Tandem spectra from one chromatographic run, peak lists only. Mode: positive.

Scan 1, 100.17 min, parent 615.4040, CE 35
#mass,INTENSITY (%)
221.2326,4
247.1503,3
261.1129,5
285.2760,3
351.2533,3
363.2462,3
377.2850,6
389.2465,4
429.3125,20
447.4092,4
523.3243,3
539.3220,4
557.3900,22
597.3959,100

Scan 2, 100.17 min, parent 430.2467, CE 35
#mass,INTENSITY (%)
233.0458,53
323.0226,100
335.1860,3
412.4980,6

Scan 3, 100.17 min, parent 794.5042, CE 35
#mass,INTENSITY (%)
245.3016,10
251.0118,14
291.3330,13
297.1186,16
359.3595,14
365.1242,14
377.2242,22
379.8528,13
381.2202,20
386.7462,10
425.3682,15
463.5081,37
475.8353,29
495.1658,10
523.2474,16
529.3110,12
533.2283,23
551.0361,10
553.2037,14
569.4118,18
594.7153,21
626.5089,12
637.6688,22
661.4866,12
665.5792,12
683.3191,15
691.4373,11
720.8184,13
721.5457,10
725.4836,13
735.5370,52
737.3680,24
765.6823,29
777.0620,47
777.8102,100
779.3851,18

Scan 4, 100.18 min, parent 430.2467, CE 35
#mass,INTENSITY (%)
138.8423,7
163.0535,14
166.0036,28
169.0282,9
177.0950,12
178.9151,15
189.0001,13
203.0287,5
207.1159,21
209.0396,7
219.0617,5
233.1050,35
234.1988,19
245.2912,19
263.1752,55
288.3291,17
305.1948,14
310.0834,13
324.2702,5
340.9177,12
343.0634,22
355.0846,7
373.3594,10
375.7704,14
385.4434,6
389.3242,15
400.2205,24
401.4355,6
410.8684,17
413.4175,100
414.2874,11
415.2766,5

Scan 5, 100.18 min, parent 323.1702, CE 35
#mass,INTENSITY (%)
169.1852,7
173.1935,4
183.0528,4
185.1636,4
220.9987,5
226.9614,4
233.0022,100
239.1837,3
244.8994,4
253.2802,3
265.1621,12
267.2556,5
277.2859,4
280.0884,5
281.1249,15
287.1750,6
293.1960,4
295.1851,13
305.3313,31
308.3186,10

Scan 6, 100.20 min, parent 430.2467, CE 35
#mass,INTENSITY (%)
233.0269,30
234.0319,29
322.9454,53
323.9625,100
342.9854,5
385.4554,4
413.4581,7

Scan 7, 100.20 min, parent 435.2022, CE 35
#mass,INTENSITY (%)
169.0520,8
172.8923,21
192.9672,9
222.9771,5
257.1288,5
258.1984,8
303.1276,10
313.2748,5
321.2499,11
323.3639,6
324.8843,42
326.3091,24
327.1874,12
329.1445,11
334.1806,5
336.9875,6
338.3072,10
339.4113,8
345.0225,18
347.2305,23
350.1667,12
359.3694,13
361.0237,20
366.1178,11
375.3334,13
376.7243,27
377.4340,34
389.3496,15
391.1762,6
392.2652,9
399.0844,29
399.7481,12
403.1906,8
416.3310,100
417.4244,89
418.1750,17

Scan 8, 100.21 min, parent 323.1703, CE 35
#mass,INTENSITY (%)
191.1845,5
209.0412,3
213.1497,3
223.0981,6
233.1552,100
234.9862,5
265.1245,3
267.1166,6
281.2922,6
305.2729,33
308.2122,5

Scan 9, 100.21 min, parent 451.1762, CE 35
#mass,INTENSITY (%)
165.0376,9
166.9808,9
168.0957,6
193.0498,7
196.8613,15
198.1500,8
220.9884,8
249.2106,13
251.2654,14
253.1815,10
271.1835,9
293.2491,8
317.2605,8
323.0869,9
333.0599,9
337.1996,9
338.2889,8
347.1089,8
349.4152,23
351.2713,7
363.3802,10
365.3975,9
367.2924,12
379.2203,10
381.2127,7
385.7339,8
391.3226,53
392.2923,16
393.2767,50
407.4405,13
414.2416,18
415.3417,16
432.4714,60
433.3523,100
435.2450,25
436.2433,6

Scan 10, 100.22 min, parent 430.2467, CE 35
#mass,INTENSITY (%)
233.0359,32
234.0168,13
235.1396,24
322.9254,40
323.9790,24
325.0179,100
413.4500,3

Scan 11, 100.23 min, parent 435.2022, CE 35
#mass,INTENSITY (%)
168.8910,9
183.1582,13
186.8866,16
207.2640,12
234.2679,17
234.8907,20
236.1010,20
247.0543,8
276.1787,14
281.1877,9
290.0049,11
290.9497,9
301.1903,9
317.2097,17
324.9575,57
327.0264,40
333.3690,13
345.6524,17
347.3967,13
356.8607,10
361.1621,21
371.3158,15
372.2944,13
373.1365,17
375.3726,30
377.4002,26
389.3540,16
390.2971,9
393.4192,28
398.3551,39
399.2192,43
400.7151,15
403.4127,20
406.2852,17
416.4110,100
417.3756,88

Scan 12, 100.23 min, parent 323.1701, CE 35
#mass,INTENSITY (%)
190.9584,7
233.1321,100
253.0854,4
265.2124,5
277.1819,7
281.1746,3
305.2369,16

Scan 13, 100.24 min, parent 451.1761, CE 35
#mass,INTENSITY (%)
186.0515,5
191.0620,6
245.1581,7
248.9523,5
263.2004,13
272.1227,4
277.2001,7
281.0704,9
293.2648,11
295.0992,4
317.2795,14
320.0716,9
321.2025,5
325.0857,11
335.2482,7
337.1875,18
340.0091,5
349.2941,15
351.0401,17
360.8107,6
361.4432,7
363.2357,31
367.2948,27
376.0463,7
377.4086,13
378.1057,5
389.0620,4
391.1018,16
392.2893,11
393.1583,31
404.4507,4
405.2545,11
407.2776,12
413.3371,5
432.3822,16
433.1826,100

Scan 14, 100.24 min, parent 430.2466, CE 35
#mass,INTENSITY (%)
233.0746,36
234.1496,14
235.0557,22
322.8947,45
324.1326,31
325.0657,100
414.5080,3

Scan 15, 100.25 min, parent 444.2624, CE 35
#mass,INTENSITY (%)
191.1429,3
233.0204,100
322.9265,37

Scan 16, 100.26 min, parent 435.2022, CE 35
#mass,INTENSITY (%)
137.0399,6
172.0384,27
202.8971,6
223.2521,6
232.7337,16
235.2170,22
245.1640,7
249.1920,8
249.9653,18
262.0894,8
263.1102,10
265.9790,10
277.3112,34
287.2183,8
300.7086,19
302.3195,13
315.0820,13
319.2097,12
325.2038,32
326.3350,25
327.0010,25
332.9368,8
367.1860,25
374.2538,22
375.3257,13
376.0929,15
377.3834,56
378.8983,5
384.1142,11
385.0761,18
388.1997,13
389.4559,16
390.1497,23
398.3229,23
399.0775,5
417.4376,100

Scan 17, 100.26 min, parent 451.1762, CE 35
#mass,INTENSITY (%)
164.8775,6
177.1935,6
223.0898,6
226.2103,7
238.2106,7
239.0100,7
245.2175,10
263.2381,6
267.1848,8
273.1756,7
289.2112,6
293.0579,7
295.1895,7
299.1745,10
320.1075,10
321.3360,14
333.9045,7
336.9753,22
345.8433,15
347.3319,9
363.2651,12
365.2275,9
367.0972,18
379.3053,11
383.1093,13
391.1755,33
393.3940,9
406.4041,12
407.2669,13
408.2648,7
414.7956,9
423.4229,10
432.2308,54
433.3418,100
435.1163,8
436.4477,22

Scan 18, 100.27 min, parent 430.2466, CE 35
#mass,INTENSITY (%)
233.0932,39
234.0805,16
235.1805,24
322.8743,43
324.1181,42
325.0897,100
413.3939,4
414.4495,3

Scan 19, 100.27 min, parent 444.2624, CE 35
#mass,INTENSITY (%)
146.9869,4
233.1492,100
322.9570,39

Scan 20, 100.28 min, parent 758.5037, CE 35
#mass,INTENSITY (%)
281.1770,9
299.0374,5
345.4097,5
377.4327,5
389.1102,8
426.2864,6
429.0520,6
437.0490,10
467.0150,6
503.2334,19
511.3734,12
513.5571,5
527.4678,5
529.3702,100
543.8043,8
561.4310,86
585.0751,5
594.2553,5
626.3665,5
627.7667,7
637.3493,5
655.5488,18
671.6282,6
682.9245,5
687.4656,5
690.8610,8
697.8587,12
698.6167,8
700.4547,5
705.4419,79
712.4665,5
715.3272,5
722.9654,23
739.7402,13
740.6539,10
741.6323,7

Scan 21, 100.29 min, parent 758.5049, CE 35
#mass,INTENSITY (%)
247.2614,3
251.1064,6
281.0644,9
283.2589,5
377.3008,3
386.9730,4
419.4387,4
428.9374,3
503.0455,14
511.4703,7
529.5067,100
543.6248,4
561.3310,71
586.5167,4
588.0980,5
619.2872,3
655.1833,5
673.3446,7
691.4769,6
697.1825,11
698.9923,7
700.2222,11
705.3963,54
711.6564,4
721.7769,3
722.7250,15
739.7846,7
740.5621,8

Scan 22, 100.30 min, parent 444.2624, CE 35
#mass,INTENSITY (%)
233.1476,100
322.9188,38

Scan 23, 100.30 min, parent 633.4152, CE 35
#mass,INTENSITY (%)
198.9758,4
207.2448,8
223.2604,9
225.0586,4
255.0798,19
270.2731,4
273.0503,7
311.0974,3
345.1036,6
388.2037,6
393.4454,8
394.1724,3
396.3920,3
408.1376,4
410.4286,5
418.4155,5
432.3823,8
441.4877,8
458.2570,4
474.3777,10
520.4640,4
526.7155,5
528.8088,5
534.4239,4
536.5479,12
546.5476,12
557.3790,6
566.2886,3
574.5749,12
575.3354,22
576.3127,7
588.9479,7
590.4577,8
598.6230,4
615.5550,4
616.4682,100

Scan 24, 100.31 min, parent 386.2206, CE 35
#mass,INTENSITY (%)
125.0343,9
132.9571,13
148.9106,8
159.1509,8
161.2079,14
170.0318,12
189.1989,18
197.2274,7
202.0256,6
209.0717,18
218.8720,11
261.0226,24
283.1538,13
284.2534,11
289.1911,19
302.9741,53
308.2204,22
314.3257,6
316.2425,20
338.2527,29
343.8333,38
350.3064,25
358.3332,53
368.1797,100

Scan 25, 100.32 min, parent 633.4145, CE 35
#mass,INTENSITY (%)
237.0943,7
271.1844,8
337.7325,11
347.2387,7
349.2303,20
353.1403,18
369.4171,6
373.1768,7
376.1920,8
395.6841,13
401.3997,7
403.2601,8
419.7092,12
443.1534,11
461.3189,16
483.3076,9
503.5756,11
513.4398,10
515.3688,9
517.7406,21
519.0916,7
533.6437,14
541.4433,6
545.2537,23
545.8738,9
549.3465,15
553.5950,7
559.6257,9
571.5406,18
573.6370,30
575.3029,55
587.3461,11
589.3869,16
599.6066,7
614.2735,17
615.4525,100

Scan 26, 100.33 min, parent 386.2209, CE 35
#mass,INTENSITY (%)
175.1177,5
186.9656,6
204.2280,7
235.0452,7
240.2497,12
246.1453,8
266.3002,5
267.1412,5
271.8766,7
280.9259,3
285.2728,12
287.2556,9
311.3513,6
318.2922,4
325.8302,9
328.1834,10
330.2206,8
340.1866,7
363.3802,5
365.8885,5
367.3756,17
368.3244,100

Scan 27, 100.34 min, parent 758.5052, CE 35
#mass,INTENSITY (%)
281.1071,14
323.3729,6
427.5030,6
429.2281,4
445.4497,9
477.3775,7
487.3724,5
492.5985,5
493.9456,7
502.8807,5
511.3708,11
513.9005,5
527.2227,4
528.7886,5
529.5082,100
556.1978,4
561.3566,48
567.4435,6
610.8154,6
619.3193,5
629.7037,4
631.2770,8
655.2543,11
669.5923,8
673.2234,9
684.4330,4
685.5819,5
691.3101,7
697.9055,14
699.8925,8
705.3238,42
714.1004,6
722.5515,11
724.0540,5
739.8553,18
740.6662,18

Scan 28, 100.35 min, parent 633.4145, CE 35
#mass,INTENSITY (%)
213.1169,12
223.1408,13
309.9825,10
320.1404,9
325.3105,8
354.4009,8
357.0260,7
368.8562,17
413.2266,18
419.9764,11
428.2681,8
431.8811,13
436.1409,7
493.5212,17
517.8465,15
520.5602,15
528.9087,12
545.3049,32
546.6234,41
549.3012,9
554.3925,13
559.3793,21
560.2912,15
569.4066,11
572.5030,27
574.6285,43
575.5289,12
576.2471,19
588.2759,9
590.3320,29
593.2191,10
597.7320,24
598.5458,46
601.4122,21
615.6448,100
616.5586,95

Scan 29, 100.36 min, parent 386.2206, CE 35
#mass,INTENSITY (%)
151.1262,10
166.0487,13
169.0713,10
184.9885,7
197.1296,9
203.1474,9
208.0874,13
223.1527,7
252.2927,7
268.3106,17
298.1898,6
300.1461,30
302.2279,28
304.8872,13
318.2431,26
340.0210,38
342.1347,10
350.1396,6
363.4282,19
366.0075,9
367.4453,18
368.3779,100

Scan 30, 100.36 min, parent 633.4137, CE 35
#mass,INTENSITY (%)
339.3855,6
355.0742,9
367.2355,6
369.1407,6
393.2408,11
395.4139,11
401.4706,10
427.2883,11
433.2698,6
445.3431,17
447.2729,28
459.3891,9
460.3921,8
461.1255,6
483.3812,6
485.3129,6
501.4515,9
507.2089,7
515.5044,6
517.1380,10
519.4948,5
521.3718,17
531.3715,9
559.5406,9
571.1204,9
572.8171,8
573.6593,26
575.4810,58
576.6194,16
587.1550,5
597.4226,14
600.9758,7
601.5888,9
614.9334,49
615.6100,100
618.4086,10

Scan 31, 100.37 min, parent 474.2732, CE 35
#mass,INTENSITY (%)
155.0760,8
165.0343,7
175.9982,7
203.1172,7
224.0042,10
236.7550,17
244.0294,11
277.1183,34
289.1093,10
291.3271,15
292.1608,15
305.1965,16
313.1202,9
317.3734,10
322.6585,8
325.2973,10
326.2873,14
347.3914,7
364.2362,7
366.8059,8
375.3287,8
376.4054,17
380.7215,9
381.4439,7
386.3592,15
400.2826,14
411.1889,15
414.0559,7
416.2066,12
417.2857,23
418.4960,16
428.2669,26
446.4822,9
455.2463,19
456.2199,100
459.4215,7

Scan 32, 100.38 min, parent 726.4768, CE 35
#mass,INTENSITY (%)
335.3549,9
387.3546,4
437.4812,4
441.1826,4
511.3348,4
529.4137,100
547.4844,5
561.4946,19
562.3358,11
603.5154,4
652.3521,6
655.4636,3
658.3953,3
672.1339,5
673.5151,29
690.8292,14
691.5611,6
696.1263,3
707.6906,6
708.6265,15
709.6423,7

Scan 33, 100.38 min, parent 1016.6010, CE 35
#mass,INTENSITY (%)
433.3922,49
508.5124,16
621.5660,54
633.2616,42
717.1115,29
730.0405,51
760.3280,52
771.3926,40
778.3186,18
811.6516,35
861.0707,40
893.8040,20
913.6609,26
915.8668,49
955.4987,25
958.8927,49
998.0146,100

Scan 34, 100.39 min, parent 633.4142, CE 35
#mass,INTENSITY (%)
253.1135,15
255.1731,11
260.2145,24
267.2780,12
332.3028,10
337.1615,16
375.1823,15
377.3561,10
383.1500,27
399.1592,11
405.6605,18
413.2198,12
419.4476,36
445.5464,11
453.2350,15
489.6972,14
498.1253,14
501.5522,44
503.0427,14
513.2921,15
515.6609,23
517.6861,11
527.5706,10
531.6566,10
545.2643,54
559.5982,11
571.5286,60
573.3957,81
575.5893,100
587.4005,65
589.4229,39
597.6002,10
603.3060,14
606.1554,20
615.1381,90
615.8808,53

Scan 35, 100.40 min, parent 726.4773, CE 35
#mass,INTENSITY (%)
320.3163,4
325.1799,3
337.3270,5
363.0439,3
406.0559,4
439.4659,3
511.3529,5
529.3780,100
534.2457,3
538.3425,3
541.6411,4
547.5939,4
552.4396,4
561.3839,20
562.3613,25
563.1110,4
567.2635,4
595.0287,3
610.5634,5
654.9728,4
663.0009,6
664.1312,4
666.2337,5
673.3705,36
691.1097,11
695.1939,9
708.4583,13

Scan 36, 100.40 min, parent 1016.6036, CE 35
#mass,INTENSITY (%)
430.0584,31
685.6770,100
692.7246,50
761.4898,37
783.4645,74
832.4581,36
916.8722,48
925.4817,26
952.2095,54
977.1326,50
999.8599,49

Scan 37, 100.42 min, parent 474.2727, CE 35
#mass,INTENSITY (%)
176.2168,5
188.0639,6
205.0185,7
207.9662,5
218.1562,8
248.3071,11
269.1628,32
277.2932,10
310.1108,7
314.3626,17
322.3588,10
323.2830,5
342.2724,5
358.2273,7
367.0117,20
372.3934,11
375.1925,5
376.3358,34
378.4450,5
385.9622,12
388.2863,7
390.0079,13
392.0891,5
398.4206,8
399.3129,5
410.9788,15
413.6747,8
414.3709,9
415.9514,10
418.0961,8
425.4607,5
438.3510,22
439.1523,5
445.3539,5
456.4171,100
457.3296,15

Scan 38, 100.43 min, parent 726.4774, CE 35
#mass,INTENSITY (%)
491.9040,3
511.4162,15
528.8623,9
529.4786,100
548.1402,3
561.4211,17
562.5450,10
673.4139,43
681.7775,3
690.2825,4
691.3954,8
707.4749,8
708.5003,8

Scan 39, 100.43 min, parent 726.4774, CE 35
#mass,INTENSITY (%)
223.0183,27
265.2076,23
359.1205,26
387.3358,24
441.4163,24
447.1948,52
463.4954,53
491.7147,26
519.3561,66
530.3517,100
541.3165,36
551.5344,61
559.3356,55
562.3832,73
563.3453,32
571.4409,29
587.1577,25
591.5469,27
593.1743,27
595.3104,34
597.3096,73
609.3027,45
623.4199,86
639.1502,41
641.4470,28
653.2639,31
665.6337,23
667.3156,36
669.3027,85
674.0186,31
683.3682,42
691.3842,40
693.4090,51
697.4709,54
709.5516,78
710.7443,27

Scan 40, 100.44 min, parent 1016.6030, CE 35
#mass,INTENSITY (%)
496.3174,39
515.7346,35
588.8135,24
687.6567,25
741.4675,13
747.4560,11
769.4061,21
822.3239,16
846.5963,12
857.6107,36
913.5682,22
916.2988,54
956.0797,43
957.7815,19
958.8455,20
998.0823,100
998.7744,53

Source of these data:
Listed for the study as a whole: Petroselinum crispum, blank sample
Mass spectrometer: LTQ-FT (Thermo Fisher Scientific)
Sample: organism: Petroselinum crispum; cultivar: Paramount; tissue: shoot; treatment: greenhouse grown
Dataset: LC-MS analysis of parsley
